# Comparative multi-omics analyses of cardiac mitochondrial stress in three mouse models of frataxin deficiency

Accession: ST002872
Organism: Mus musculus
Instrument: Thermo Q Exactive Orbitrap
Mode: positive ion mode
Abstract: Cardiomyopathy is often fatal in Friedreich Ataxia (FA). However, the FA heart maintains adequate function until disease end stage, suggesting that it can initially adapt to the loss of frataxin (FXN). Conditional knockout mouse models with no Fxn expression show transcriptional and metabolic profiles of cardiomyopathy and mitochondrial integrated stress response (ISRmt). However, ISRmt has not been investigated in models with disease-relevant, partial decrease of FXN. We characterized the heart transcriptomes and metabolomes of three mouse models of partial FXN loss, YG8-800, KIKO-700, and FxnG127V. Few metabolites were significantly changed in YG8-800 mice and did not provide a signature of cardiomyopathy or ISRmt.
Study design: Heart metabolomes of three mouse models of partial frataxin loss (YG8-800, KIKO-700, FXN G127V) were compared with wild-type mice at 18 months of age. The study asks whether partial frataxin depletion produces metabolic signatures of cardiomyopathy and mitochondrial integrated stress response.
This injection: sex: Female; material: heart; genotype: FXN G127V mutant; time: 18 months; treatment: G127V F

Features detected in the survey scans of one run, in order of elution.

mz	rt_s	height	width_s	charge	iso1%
324.140	683	3.3e4	9	-	-
126.091	683	3.0e4	23	-	-
262.151	683	3.0e4	7	-	-
123.092	683	2.8e4	15	-	-
124.087	684	3.3e5	380	-	-
477.114	684	1.5e5	9	-	-
114.070	684	6.2e4	7	-	-
345.141	684	6.1e4	13	-	-
111.092	684	4.8e4	372	-	-
323.102	684	4.2e4	12	-	-
234.097	684	3.4e4	18	-	-
493.092	685	2.0e5	10	-	-
245.075	685	1.0e5	12	-	-
471.182	685	5.6e4	11	-	-
210.113	685	4.8e4	55	-	-
541.161	685	4.7e4	10	-	-
159.088	685	4.5e4	11	-	-
108.081	685	4.3e4	32	-	-
191.082	685	4.1e4	10	-	-
158.118	685	4.1e4	22	-	-
352.055	687	2.3e5	13	-	-
365.105	687	2.0e5	12	-	-
172.072	687	1.8e5	13	-	-
130.046	687	1.4e5	15	-	-
215.223	687	1.2e5	27	-	-
249.108	687	8.7e4	12	-	-
699.117	687	6.5e4	13	-	-
160.097	687	6.5e4	72	-	-
533.071	687	6.0e4	7	-	-
275.171	687	5.8e4	7	-	-
515.073	687	5.0e4	9	-	-
340.081	687	5.0e4	13	-	-
150.091	687	4.9e4	16	-	-
294.228	687	4.7e4	24	-	-
611.187	687	4.2e4	7	-	-
322.070	687	3.9e4	16	-	-
233.150	688	2.3e5	13	-	-
172.061	688	1.7e5	13	-	-
345.096	688	1.3e5	12	-	-
359.148	688	1.3e5	17	-	-
292.083	688	1.2e5	9	-	-
282.118	688	1.1e5	13	-	-
186.034	688	9.9e4	76	-	-
152.038	688	9.8e4	15	-	-
230.140	688	9.8e4	106	-	-
248.170	688	8.9e4	50	-	-
342.140	688	8.8e4	31	-	-
306.075	688	7.7e4	24	-	-
473.161	688	7.1e4	9	-	-
337.080	688	6.6e4	15	-	-
367.122	688	6.2e4	7	-	-
110.071	688	6.1e4	42	-	-
345.106	688	6.1e4	9	-	-
374.037	688	5.8e4	7	-	-
517.093	688	5.7e4	9	-	-
499.096	688	5.5e4	6	-	-
617.141	688	5.2e4	10	-	-
134.060	688	5.0e4	12	-	-
198.043	689	2.9e5	13	-	-
131.034	689	2.6e5	12	-	-
392.034	689	1.5e5	18	-	-
425.045	689	1.5e5	27	-	-
220.025	689	1.1e5	11	-	-
195.032	689	1.0e5	12	-	-
170.093	689	1.0e5	51	-	-
139.018	689	9.1e4	37	-	-
226.038	689	7.8e4	8	-	-
190.050	689	7.8e4	16	-	-
175.119	689	7.6e4	38	-	-
163.050	689	7.2e4	59	-	-
157.134	689	7.1e4	379	-	-
252.083	689	6.7e4	15	-	-
85.028	689	6.3e4	6	-	-
163.087	689	6.1e4	31	-	-
680.124	689	5.6e4	10	-	-
539.088	689	5.2e4	11	-	-
163.075	689	5.0e4	10	-	-
276.156	689	4.5e4	10	-	-
181.097	689	4.4e4	65	-	-
145.134	689	4.2e4	363	-	-
234.145	689	2.8e4	9	-	-
189.087	690	1.4e5	13	-	-
227.034	690	1.4e5	16	-	-
268.060	690	1.3e5	18	-	-
355.042	690	1.3e5	13	-	-
131.047	690	9.9e4	15	-	-
306.093	690	9.1e4	10	-	-
80.050	690	7.5e4	72	-	-
140.082	690	6.9e4	382	-	-
207.078	690	6.4e4	13	-	-
159.100	690	6.0e4	36	-	-
156.102	690	4.9e4	378	-	-
594.400	690	4.4e4	11	-	-
120.081	690	4.1e4	23	-	-
130.055	691	1.7e5	15	-	-
247.094	691	1.7e5	18	-	-
339.077	691	1.2e5	12	-	-
688.115	691	1.0e5	15	-	-
652.230	691	8.5e4	11	-	-
171.138	691	8.2e4	26	-	-
